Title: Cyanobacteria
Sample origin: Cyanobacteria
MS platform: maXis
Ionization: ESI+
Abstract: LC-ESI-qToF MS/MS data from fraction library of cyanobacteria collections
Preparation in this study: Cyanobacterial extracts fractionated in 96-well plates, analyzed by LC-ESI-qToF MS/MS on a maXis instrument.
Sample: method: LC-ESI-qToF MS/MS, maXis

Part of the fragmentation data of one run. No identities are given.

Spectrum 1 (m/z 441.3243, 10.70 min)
strong (>30%): 438.5003 439.5070
medium (5-30%): 158.9606 162.9007 216.2692 255.2849 259.0797 277.9462 306.2062 315.1591 316.1479 353.3293 371.1651 378.9896 393.8397 398.2443 401.2915 424.3591 425.5038 438.2289 438.2621 439.2789

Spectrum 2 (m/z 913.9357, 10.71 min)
strong (>30%): 494.5641 495.5697
medium (5-30%): 158.9621 159.9624 184.8961 197.0231 243.9470 336.9255 414.9941 439.1568 441.2930 442.2969 456.2724 492.3943 496.5616 519.3249 522.2544 522.5905 523.5981 641.3058 643.1619 910.8038

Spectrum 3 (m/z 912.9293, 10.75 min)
strong (>30%): 226.9514 494.5645 495.5686
medium (5-30%): 265.0697 270.2401 301.1848 362.9231 442.3044 477.2289 481.5646 491.4370 492.5558 496.5473 496.5809 522.5956 531.2538 531.4603 548.2502 566.8876 713.4784 765.4078 910.6531

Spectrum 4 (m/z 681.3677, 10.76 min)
strong (>30%): 158.9648 203.0385 218.1028 226.9507 263.1224 264.1343 293.2181 294.8870 442.2979 456.8304 464.2191 473.8523 502.2478 503.2359 505.2361 566.3806 593.2796 594.2831 613.3412 667.4076
medium (5-30%): 174.9427 284.8105

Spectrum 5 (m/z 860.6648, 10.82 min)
strong (>30%): 441.2959 442.3016
medium (5-30%): 123.1642 158.9620 171.0041 175.0764 199.1349 221.1253 226.9517 242.9159 252.8786 313.1509 320.8606 388.8483 430.9251 438.5035 439.5196 441.1045 591.2474 624.7564 660.7982 688.4487

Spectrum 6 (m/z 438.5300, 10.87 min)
strong (>30%): 114.1349 135.0543 158.9726 226.9626 242.9198 244.2897 259.2150 262.1294 271.3177 303.1950 321.8614 334.0207 357.1751 360.3114 361.3132 369.1980 401.2651 411.4108 412.1903 435.9506 436.0919 436.2041

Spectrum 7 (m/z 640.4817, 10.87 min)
strong (>30%): 163.0993 221.1053 226.9546 231.1000 231.1908 252.8682 264.2766 288.1286 373.2242 377.2220 382.2209 477.2291 506.3329 535.2524 572.4693 574.4805 637.2900 637.8799 637.9741 638.3109 638.4775 638.6631

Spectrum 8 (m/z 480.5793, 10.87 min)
strong (>30%): 441.2964
medium (5-30%): 146.1195 206.0434 226.9527 228.2287 256.2849 257.2800 263.1324 270.3156 316.1598 352.9076 412.7643 413.2099 435.1490 441.1520 442.2991 466.1682 477.2988 477.5144

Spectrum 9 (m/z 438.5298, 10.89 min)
strong (>30%): 188.8876 214.2475 238.2336 243.2900 254.8783 270.3128 280.2440 286.3135 288.3241 300.9703 311.9587 315.1409 355.2064 356.3889 360.3340 365.3414 368.6852 370.2574 371.1664 401.1830 436.1909 436.4799

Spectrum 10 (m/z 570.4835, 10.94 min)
strong (>30%): 113.0214 122.0958 158.9607 226.9500 332.1540 360.8294 362.9276 363.9317 373.2552 430.9201 551.7233 552.4716 560.7354 567.3126 568.4324 568.8896
medium (5-30%): 230.9791 286.1525 500.7597 521.5786 555.6055 567.8742

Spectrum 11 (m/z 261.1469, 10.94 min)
strong (>30%): 53.0127 107.0079 180.9853 188.9837 219.1017 259.1212 259.2735

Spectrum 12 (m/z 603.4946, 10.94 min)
strong (>30%): 111.0832 158.9683 197.9774 200.1030 211.1407 226.9495 235.1297 262.9873 329.2661 407.2315 407.2838 430.9138 456.8479 460.3427 489.2781 501.0225 506.1765 510.7225 572.4887 577.3596 601.4327 601.9097

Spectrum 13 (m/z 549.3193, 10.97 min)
strong (>30%): 132.9893 215.1289 226.9557 254.2869 366.2981 433.2007 434.2402 435.2624 445.2326 481.2494 492.5652 521.2906 522.2885 546.3625 546.4139 547.2673 547.3923
medium (5-30%): 285.8347 310.1256 507.2805 516.2343 530.4597

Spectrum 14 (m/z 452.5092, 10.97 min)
strong (>30%): 102.0932 184.8903 186.1807 216.9264 226.9659 228.2369 229.2423 232.1228 236.1150 268.8570 277.1699 352.7977 413.2504 432.4445 435.2260 447.2026 448.1290 449.3114 450.2845 450.3732 450.4999

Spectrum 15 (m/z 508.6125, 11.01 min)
strong (>30%): 226.9524 256.3014 441.2901 505.3386 506.5318 506.5659
medium (5-30%): 158.9673 188.1002 223.0916 242.9211 255.2908 270.3144 271.3068 328.2037 381.8148 395.0129 439.1470 452.2166 453.7881 471.7517 478.9416 507.0610

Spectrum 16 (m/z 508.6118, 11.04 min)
strong (>30%): 166.0883 173.1171 216.9239 226.9454 229.1002 239.1458 242.2898 243.1201 256.2973 266.2816 308.8823 371.1565 375.1702 396.9411 438.9536 441.2929 469.0016 499.8040 501.2823 505.3009 505.4194 506.5713

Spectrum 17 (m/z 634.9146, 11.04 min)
strong (>30%): 158.9629 226.9496 362.9226
medium (5-30%): 133.0901 149.1001 156.9456 156.9880 184.8793 245.1975 275.1534 294.9387 298.9424 347.8207 364.9614 375.2164 416.8722 430.9131 492.2467 498.9040 529.2576 631.4211 632.5576

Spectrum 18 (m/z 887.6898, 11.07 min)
strong (>30%): 226.9507 455.3110 456.3143
medium (5-30%): 218.9432 309.2148 362.9167 362.9381 370.3404 430.4474 452.5209 457.3154 466.5299 494.5642 495.5765 533.2165 591.2613 609.2704 634.8793 661.8018 718.4477 884.7263 885.6954

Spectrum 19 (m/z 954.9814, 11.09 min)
strong (>30%): 226.9533 522.5967 523.6036
medium (5-30%): 137.0946 158.9671 176.9301 184.8961 227.9532 323.1151 361.2632 387.1736 430.9164 447.7044 455.3214 494.5549 495.9155 524.6027 571.2686 579.4030 718.3334 719.8598 951.4594

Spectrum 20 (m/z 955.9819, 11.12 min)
strong (>30%): 522.5948 523.5966
medium (5-30%): 131.0820 141.1222 184.8902 226.9479 265.1625 306.1846 362.9225 377.2317 430.9165 521.3803 525.6076 598.2402 635.2556 674.6584 679.1995 818.2933 949.6531 951.5001 952.4764 953.6122

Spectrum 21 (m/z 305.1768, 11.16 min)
strong (>30%): 173.1178 193.1041 303.1932 303.3090

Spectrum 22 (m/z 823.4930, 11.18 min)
strong (>30%): 226.9506 535.2703 536.2706
medium (5-30%): 133.1022 228.1427 357.1785 377.9486 420.7351 447.9052 463.2416 506.2339 534.4740 537.2736 538.2905 554.8964 556.4821 624.7130 624.8406 795.4857 796.4602 819.6804 820.7805

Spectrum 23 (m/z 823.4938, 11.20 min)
strong (>30%): 535.2748
medium (5-30%): 158.9612 205.0031 226.9551 243.1744 293.1981 294.9318 300.9193 407.2758 430.9226 461.2383 524.4643 536.2759 537.2697 549.3326 681.4459 687.5457 689.5433 695.4090 819.5281 819.6706 821.5237

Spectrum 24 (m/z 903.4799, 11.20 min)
strong (>30%): 158.9658 226.9537 430.9187 634.8701
medium (5-30%): 226.0273 235.1325 294.9377 362.9184 436.1587 466.5295 467.5316 469.3260 471.3349 476.3473 489.5688 498.8992 566.8781 579.2755 580.2147 735.5225 770.8668 859.7087

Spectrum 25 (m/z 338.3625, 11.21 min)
strong (>30%): 130.1183 139.1135 170.1510 175.1535 223.2443 271.2786 294.3237 321.2014 336.1916

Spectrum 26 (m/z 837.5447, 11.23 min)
strong (>30%): 226.9512 430.9138 566.8888 819.4821
medium (5-30%): 158.9626 216.9226 227.9728 263.1255 362.9259 415.3837 498.9012 534.2772 585.4499 605.9187 634.8741 702.8631 703.8732 770.8530 773.5062 801.4692 802.4717 820.4832

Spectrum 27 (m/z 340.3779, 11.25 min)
strong (>30%): 116.1078 130.1225 142.1197 217.0984 239.2451 268.2607 279.1787 309.0932 321.3361 338.1098 338.1469 338.3395
medium (5-30%): 124.1204 172.1710 184.8880 303.3053

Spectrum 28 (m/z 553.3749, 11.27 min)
strong (>30%): 497.2808 498.2828
medium (5-30%): 226.9494 441.2212 499.2827 550.6272 551.3575 551.5004 551.6240 553.3782
weak (<5%): 216.9326 352.9066 383.2721 385.1504 442.2170 498.8817 500.2761 538.3042 550.5221 550.6854 551.0416 551.8362

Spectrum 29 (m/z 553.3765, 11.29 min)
strong (>30%): 497.2785 498.2790 550.6252
medium (5-30%): 499.2941 551.3553 551.5005 551.6245 553.3690
weak (<5%): 151.1510 211.9877 271.3066 277.2261 301.0350 355.1940 430.9391 442.2120 488.8485 497.7678 550.2863 550.4556 550.7485 551.8192

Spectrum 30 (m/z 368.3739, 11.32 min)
strong (>30%): 282.3139 283.3210 308.3300 326.3356 366.3717
medium (5-30%): 90.0437 126.1349 184.8880 185.8837 199.1909 201.1168 203.0604 226.2237 252.8640 284.3193 285.3315 299.3214 324.3069 325.3220 328.3515 349.3335 366.1451
